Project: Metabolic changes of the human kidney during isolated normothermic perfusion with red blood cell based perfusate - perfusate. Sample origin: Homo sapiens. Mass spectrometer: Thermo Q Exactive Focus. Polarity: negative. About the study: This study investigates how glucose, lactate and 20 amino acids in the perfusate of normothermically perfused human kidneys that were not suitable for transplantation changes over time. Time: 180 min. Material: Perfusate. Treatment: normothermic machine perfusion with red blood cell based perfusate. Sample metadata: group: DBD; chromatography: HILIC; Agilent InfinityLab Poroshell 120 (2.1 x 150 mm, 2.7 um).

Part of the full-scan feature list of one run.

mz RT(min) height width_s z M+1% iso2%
117.056 12.05 3.9e4 7 - - -
79.957 12.05 3.4e4 2 - - -
161.046 12.06 8.0e4 4 - - -
151.039 12.06 3.3e4 4 - - -
313.355 12.06 7.5e4 4 - - -
164.011 12.06 4.6e4 2 - - -
306.875 12.07 1.7e5 14 - - -
350.749 12.07 9.0e4 4 - - -
139.081 12.07 4.3e4 2 - - -
115.007 12.08 2.8e5 4 - - -
351.091 12.08 1.0e5 5 - - -
157.005 12.08 7.0e4 5 - - -
344.319 12.08 4.9e4 2 - - -
219.175 12.09 5.6e4 3 - - -
125.900 12.09 5.4e4 7 - - -
545.861 12.09 4.3e4 8 - - -
280.389 12.09 4.2e4 3 - - -
119.070 12.09 4.1e4 5 - - -
460.859 12.09 3.5e4 2 - - -
113.024 12.09 2.9e4 4 - - -
168.050 12.10 8.3e4 9 - - -
360.957 12.10 7.0e4 16 - - -
250.144 12.10 6.7e4 27 - - -
156.012 12.10 5.1e4 4 - - -
131.071 12.10 4.9e4 30 - - -
428.102 12.10 4.3e4 2 - - -
122.033 12.10 3.7e4 2 - - -
79.966 12.10 3.6e4 5 - - -
240.020 12.10 1.1e5 12 - - -
194.409 12.10 1.1e5 11 - - -
721.823 12.10 7.4e4 7 - - -
288.082 12.10 4.4e4 6 - - -
123.902 12.11 1.1e5 24 - - -
633.842 12.11 8.1e4 7 - - -
172.957 12.11 4.3e4 3 - - -
241.012 12.12 1.6e5 12 - - -
809.803 12.12 7.4e4 6 - - -
205.159 12.12 5.8e4 2 - - -
315.253 12.12 3.9e4 5 - - -
366.982 12.12 3.3e4 8 - - -
171.103 12.12 6.3e4 5 - - -
88.012 12.12 3.7e4 3 - - -
1004.738 12.12 3.6e4 3 - - -
157.087 12.13 5.4e4 7 - - -
565.843 12.13 6.7e4 5 - - -
241.217 12.13 5.1e4 20 - - -
79.957 12.13 4.5e4 6 - - -
120.012 12.13 3.4e4 5 - - -
105.019 12.14 1.1e5 25 - - -
828.780 12.14 7.4e4 8 - - -
916.761 12.14 6.3e4 6 - - -
310.897 12.14 5.1e4 5 - - -
136.991 12.14 4.7e4 20 - - -
643.408 12.14 3.1e4 2 - - -
172.958 12.15 8.9e4 4 - - -
621.929 12.15 5.6e4 8 - - -
327.839 12.15 5.0e4 9 - - -
111.020 12.15 4.8e4 12 - - -
415.983 12.15 3.7e4 3 - - -
740.801 12.15 1.5e5 12 - - -
566.839 12.15 1.1e5 13 - - -
486.853 12.15 5.6e4 9 - - -
86.974 12.15 4.5e4 6 - - -
584.975 12.15 3.5e4 5 - - -
171.139 12.16 1.0e5 13 - - -
165.040 12.16 5.5e4 7 - - -
125.899 12.16 5.1e4 5 - - -
219.175 12.16 5.0e4 6 - - -
797.888 12.16 4.7e4 13 - - -
164.011 12.16 4.4e4 3 - - -
236.971 12.16 4.1e4 9 - - -
163.024 12.16 3.7e4 2 - - -
119.976 12.16 3.4e4 4 - - -
416.975 12.16 3.1e4 4 - - -
101.024 12.16 1.2e5 26 - - -
205.159 12.16 5.2e4 18 - - -
348.816 12.17 1.2e5 4 - - -
174.908 12.17 1.0e5 4 - - -
174.012 12.17 6.8e4 18 - - -
184.994 12.17 5.3e4 3 - - -
143.035 12.17 4.7e4 2 - - -
276.886 12.17 3.6e4 3 - - -
91.031 12.17 7.2e4 2 - - -
145.050 12.17 3.9e4 6 - - -
135.045 12.17 3.0e4 10 - - -
123.021 12.18 1.1e5 21 - - -
140.011 12.18 8.5e4 12 - - -
111.947 12.18 6.7e4 16 - - -
430.832 12.18 5.4e4 8 - - -
341.317 12.18 4.2e4 6 - - -
119.000 12.18 4.1e4 2 - - -
139.080 12.18 3.9e4 6 - - -
272.879 12.18 3.7e4 7 - - -
276.972 12.18 1.1e5 8 - - -
342.316 12.18 6.7e4 6 - - -
452.936 12.18 5.6e4 10 - - -
158.046 12.18 5.0e4 3 - - -
465.041 12.18 4.0e4 13 - - -
847.759 12.18 3.3e4 5 - - -
143.021 12.18 3.0e4 3 - - -
91.031 12.19 6.7e4 4 - - -
79.957 12.19 4.5e4 3 - - -
308.877 12.19 3.1e4 3 - - -
444.795 12.20 4.4e4 7 - - -
602.795 12.20 2.7e5 11 - - -
640.750 12.20 6.5e4 7 - - -
147.066 12.20 4.4e4 4 - - -
816.710 12.20 3.5e4 4 - - -
182.093 12.21 8.4e4 7 - - -
351.096 12.21 6.3e4 5 - - -
79.957 12.21 5.1e4 4 - - -
96.977 12.21 4.8e4 5 - - -
430.298 12.21 4.6e4 10 - - -
350.740 12.21 4.2e4 12 - - -
253.216 12.21 3.2e4 2 - - -
258.918 12.21 6.6e4 8 - - -
185.941 12.22 5.8e4 4 - - -
264.961 12.22 5.8e4 10 - - -
675.960 12.22 5.8e4 13 - - -
114.056 12.22 3.4e4 6 - - -
384.055 12.22 1.7e5 14 1 16 -
428.830 12.22 1.3e5 10 - - -
174.899 12.22 1.1e5 10 - - -
130.087 12.22 1.1e5 16 - - -
168.050 12.22 8.7e4 6 - - -
194.946 12.22 7.5e4 14 - - -
348.844 12.22 5.8e4 8 - - -
157.087 12.22 5.1e4 5 - - -
466.787 12.22 4.0e4 8 - - -
597.974 12.22 3.2e4 3 - - -
143.035 12.22 3.2e4 4 - - -
445.793 12.22 3.0e4 4 - - -
172.958 12.23 6.6e4 6 - - -
671.798 12.23 4.7e4 8 - - -
290.107 12.23 4.0e4 9 - - -
446.027 12.23 3.5e4 3 - - -
88.012 12.23 3.3e4 7 - - -
290.889 12.23 2.0e5 12 - - -
273.937 12.23 9.7e4 13 - - -
312.868 12.23 9.4e4 8 - - -
604.794 12.23 5.5e4 11 - - -
652.821 12.23 5.5e4 3 - - -
272.062 12.23 5.2e4 23 - - -
161.071 12.23 4.3e4 2 - - -
309.899 12.23 4.0e4 11 - - -
156.893 12.24 8.1e4 12 - - -
501.994 12.24 6.2e4 4 - - -
350.747 12.24 5.7e4 7 - - -
501.000 12.24 5.0e4 13 - - -
446.073 12.24 5.0e4 14 - - -
186.077 12.24 4.7e4 5 - - -
228.004 12.24 4.5e4 6 - - -
90.019 12.24 3.3e4 8 - - -
125.900 12.24 4.3e4 2 - - -
160.968 12.24 4.2e4 3 - - -
147.066 12.24 4.1e4 4 - - -
176.655 12.25 5.6e4 6 - - -
158.046 12.25 4.1e4 4 - - -
117.928 12.25 3.2e4 9 - - -
312.887 12.26 2.0e5 12 - - -
214.916 12.26 1.7e5 13 - - -
778.755 12.26 7.6e4 10 - - -
173.282 12.26 6.1e4 5 - - -
195.051 12.26 5.4e4 5 - - -
117.056 12.26 4.5e4 16 - - -
76.970 12.26 3.7e4 17 - - -
116.978 12.26 3.0e4 2 - - -
159.992 12.26 7.1e4 15 - - -
186.077 12.26 4.6e4 4 - - -
83.033 12.27 4.0e4 13 - - -
254.967 12.27 2.1e5 11 - - -
182.094 12.27 7.7e4 4 - - -
408.866 12.27 6.9e4 7 - - -
481.987 12.27 6.5e4 2 - - -
139.000 12.27 4.5e4 9 - - -
125.900 12.27 4.3e4 2 - - -
85.999 12.27 3.6e4 5 - - -
113.024 12.27 3.0e4 8 - - -
258.944 12.27 2.9e4 7 - - -
142.975 12.28 2.7e5 15 - - -
464.787 12.28 1.4e5 9 - - -
160.949 12.28 1.2e5 13 - - -
212.957 12.28 9.1e4 10 - - -
168.050 12.28 7.0e4 11 - - -
199.957 12.28 4.8e4 5 - - -
184.994 12.28 4.4e4 5 - - -
597.973 12.28 4.0e4 5 - - -
192.957 12.28 2.3e5 14 - - -
139.994 12.28 7.4e4 9 - - -
173.071 12.28 3.7e4 3 - - -
294.903 12.28 3.0e4 4 - - -
274.931 12.29 1.7e5 14 - - -
213.916 12.29 1.6e5 16 - - -
311.892 12.29 6.5e4 8 - - -
196.895 12.29 6.5e4 9 - - -
351.094 12.29 5.1e4 3 - - -
79.957 12.29 4.3e4 5 - - -
149.108 12.29 3.3e4 4 - - -
114.980 12.30 2.5e5 14 - - -
467.046 12.30 7.7e4 8 - - -
229.119 12.30 4.2e4 3 - - -
153.991 12.30 4.1e4 5 - - -
351.099 12.30 3.3e4 6 - - -
444.795 12.30 3.1e4 4 - - -
116.959 12.30 8.1e4 10 - - -
175.005 12.30 7.3e4 8 - - -
386.034 12.30 5.7e4 14 - - -
95.986 12.30 4.1e4 14 - - -
221.103 12.30 3.5e4 2 - - -
446.027 12.30 2.9e4 3 - - -
287.082 12.31 1.9e5 29 1 22 -
233.154 12.31 1.4e5 376 - - -
139.975 12.31 1.4e5 11 - - -
250.868 12.31 1.1e5 10 - - -
346.855 12.31 8.9e4 9 - - -
161.108 12.31 3.5e4 5 - - -
156.895 12.31 7.3e4 6 - - -
287.397 12.31 6.2e4 8 - - -
445.793 12.31 3.1e4 3 - - -
624.776 12.32 5.7e4 4 - - -
344.818 12.32 4.7e4 9 - - -
160.968 12.32 4.2e4 3 - - -
399.837 12.32 3.1e4 4 - - -
202.916 12.32 6.4e4 4 - - -
762.781 12.32 4.9e4 3 - - -
164.011 12.32 3.8e4 3 - - -
115.003 12.33 5.0e4 12 - - -
394.872 12.33 3.6e4 7 - - -
411.861 12.33 3.0e4 3 - - -
448.814 12.34 2.1e5 6 - - -
174.907 12.34 9.8e4 13 - - -
140.971 12.34 9.0e4 2 - - -
224.095 12.34 5.2e4 15 - - -
119.976 12.34 5.0e4 11 - - -
332.871 12.35 9.7e4 6 - - -
450.812 12.35 4.2e4 3 - - -
125.900 12.35 4.1e4 6 - - -
586.822 12.35 1.9e5 6 - - -
530.816 12.35 6.3e4 5 - - -
111.020 12.35 4.8e4 8 - - -
173.072 12.35 4.3e4 3 - - -
180.952 12.35 3.6e4 2 - - -
724.827 12.35 3.4e4 4 - - -
290.860 12.35 2.9e4 2 - - -
157.050 12.36 1.2e5 12 - - -
392.891 12.36 9.7e4 6 - - -
412.856 12.36 7.2e4 7 - - -
76.979 12.36 7.1e4 5 - - -
162.982 12.36 6.9e4 23 - - -
209.030 12.36 6.7e4 3 - - -
207.014 12.36 6.4e4 4 - - -
143.071 12.36 6.1e4 11 - - -
646.758 12.36 4.8e4 5 - - -
334.850 12.36 3.4e4 5 - - -
173.281 12.36 4.4e4 3 - - -
234.894 12.37 1.7e5 6 - - -
194.029 12.37 6.6e4 5 - - -
336.970 12.37 5.5e4 8 - - -
205.035 12.37 1.6e5 3 - - -
149.009 12.37 1.2e5 3 - - -
190.035 12.37 7.9e4 3 - - -
180.951 12.37 7.0e4 4 - - -
236.918 12.37 5.9e4 4 - - -
177.040 12.38 1.6e5 4 - - -
315.041 12.38 1.3e5 2 - - -
163.024 12.38 1.3e5 3 - - -
378.897 12.38 1.2e5 6 - - -
296.894 12.38 1.2e5 6 - - -
193.026 12.38 9.6e4 2 - - -
343.820 12.38 9.2e4 2 - - -
103.003 12.38 7.9e4 24 - - -
158.046 12.38 7.6e4 6 - - -
140.980 12.38 5.4e4 5 - - -
122.033 12.38 3.7e4 16 - - -
768.789 12.38 3.4e4 3 - - -
161.045 12.38 2.4e5 4 - - -
133.014 12.38 1.9e5 4 - - -
162.041 12.38 1.8e5 2 - - -
652.766 12.38 1.1e5 5 - - -
163.087 12.38 1.1e5 26 - - -
330.882 12.38 1.0e5 5 - - -
189.077 12.38 9.2e4 3 - - -
186.077 12.38 8.1e4 12 - - -
247.990 12.38 6.2e4 2 - - -
280.900 12.38 5.8e4 6 - - -
219.175 12.38 5.5e4 14 - - -
414.874 12.38 5.2e4 5 - - -
582.000 12.38 4.7e4 4 - - -
198.981 12.38 4.4e4 2 - - -
314.889 12.38 3.8e4 5 - - -
144.030 12.38 3.8e4 3 - - -
157.043 12.38 3.7e4 2 - - -
135.030 12.38 2.9e4 6 - - -
274.887 12.39 1.8e5 6 - - -
204.913 12.39 1.1e5 4 - - -
240.973 12.39 1.0e5 4 - - -
252.905 12.39 9.8e4 7 - - -
630.784 12.39 9.5e4 3 - - -
168.980 12.39 8.7e4 10 - - -
132.030 12.39 5.2e4 3 - - -
214.939 12.39 4.6e4 3 - - -
349.073 12.39 4.2e4 2 - - -
528.827 12.39 4.0e4 4 - - -
79.957 12.39 3.9e4 4 - - -
143.034 12.39 3.8e4 4 - - -
608.803 12.39 1.1e5 5 - - -
344.319 12.39 8.1e4 13 - - -
229.119 12.39 7.8e4 7 - - -
318.876 12.40 1.3e5 5 - - -
117.019 12.40 9.6e4 16 - - -
184.994 12.40 5.0e4 5 - - -
514.843 12.41 2.3e5 7 - - -
318.895 12.41 7.5e4 2 - - -
454.821 12.41 5.2e4 6 - - -
147.049 12.41 5.0e4 2 - - -
264.953 12.41 4.8e4 3 - - -
178.934 12.41 3.9e4 4 - - -
244.905 12.41 3.6e4 3 - - -
434.839 12.41 4.6e4 5 - - -
293.926 12.41 4.3e4 4 - - -
220.944 12.42 2.2e5 6 - - -
145.051 12.42 4.9e4 4 - - -
398.900 12.42 2.6e5 11 - - -
435.844 12.42 7.7e4 4 - - -
659.986 12.42 6.9e4 8 - - -
169.011 12.42 6.3e4 3 - - -
254.370 12.42 5.4e4 8 - - -
368.919 12.42 5.0e4 4 - - -
315.253 12.42 4.0e4 15 - - -
256.905 12.42 3.1e4 7 - - -
548.060 12.42 2.9e4 4 - - -
258.964 12.43 1.9e5 25 - - -
302.947 12.43 1.2e5 6 - - -
286.916 12.43 9.1e4 4 - - -
138.019 12.43 7.0e4 18 - - -
175.006 12.43 6.9e4 4 - - -
400.880 12.43 6.5e4 8 - - -
119.000 12.43 5.1e4 18 - - -
116.035 12.43 5.1e4 7 - - -
618.827 12.43 4.7e4 6 - - -
392.042 12.43 3.9e4 3 - - -
533.089 12.43 3.6e4 3 - - -
140.981 12.43 1.6e5 5 - - -
78.956 12.43 9.8e4 4 - - -
76.979 12.43 7.7e4 4 - - -
466.058 12.43 7.0e4 8 - - -
502.885 12.43 5.5e4 2 - - -
390.062 12.43 5.2e4 4 - - -
254.897 12.43 5.1e4 7 - - -
725.931 12.43 4.1e4 2 - - -
422.861 12.43 3.4e4 3 - - -
592.829 12.44 2.3e5 10 - - -
356.889 12.44 1.0e5 6 - - -
155.065 12.44 8.7e4 1 - - -
596.845 12.44 8.6e4 7 - - -
424.853 12.44 8.1e4 8 - - -
377.921 12.44 5.2e4 6 - - -
119.070 12.44 4.7e4 12 - - -
362.898 12.44 4.4e4 4 - - -
420.882 12.44 8.8e4 4 - - -
311.086 12.44 6.3e4 6 - - -
165.951 12.45 9.9e4 2 - - -
472.066 12.45 6.3e4 11 - - -
278.815 12.45 4.3e4 7 - - -
317.976 12.45 3.6e4 4 - - -
287.078 12.45 9.4e4 2 - - -
132.868 12.45 8.0e4 19 - - -
536.824 12.45 6.8e4 8 - - -
452.064 12.45 4.6e4 5 - - -
119.947 12.45 3.3e4 2 - - -
344.957 12.46 2.5e5 10 - - -
614.811 12.46 2.5e5 14 - - -
141.051 12.46 1.0e5 4 - - -
139.804 12.46 8.8e4 4 - - -
260.998 12.46 7.6e4 13 - - -
134.865 12.46 6.4e4 6 - - -
396.910 12.46 5.8e4 7 - - -
157.005 12.46 5.0e4 3 - - -
245.015 12.46 4.7e4 14 - - -
142.065 12.46 4.7e4 3 - - -
105.019 12.46 1.4e5 27 - - -
134.973 12.46 8.6e4 11 - - -
76.979 12.46 6.9e4 3 - - -
384.950 12.46 6.2e4 7 - - -
173.072 12.46 5.2e4 5 - - -
311.168 12.46 3.3e4 9 - - -
282.957 12.47 1.2e5 16 - - -
499.872 12.47 6.7e4 6 - - -
201.412 12.47 6.2e4 2 - - -
306.876 12.47 3.1e4 2 - - -
82.003 12.47 1.5e5 4 - - -
442.992 12.47 1.2e5 7 - - -
562.906 12.47 1.1e5 7 - - -
127.996 12.47 8.3e4 17 - - -
129.092 12.47 7.8e4 3 - - -
322.000 12.47 7.4e4 8 - - -
508.963 12.47 6.9e4 9 - - -
232.915 12.47 5.5e4 11 - - -
636.793 12.48 2.5e5 17 - - -
480.903 12.48 2.2e5 9 - - -
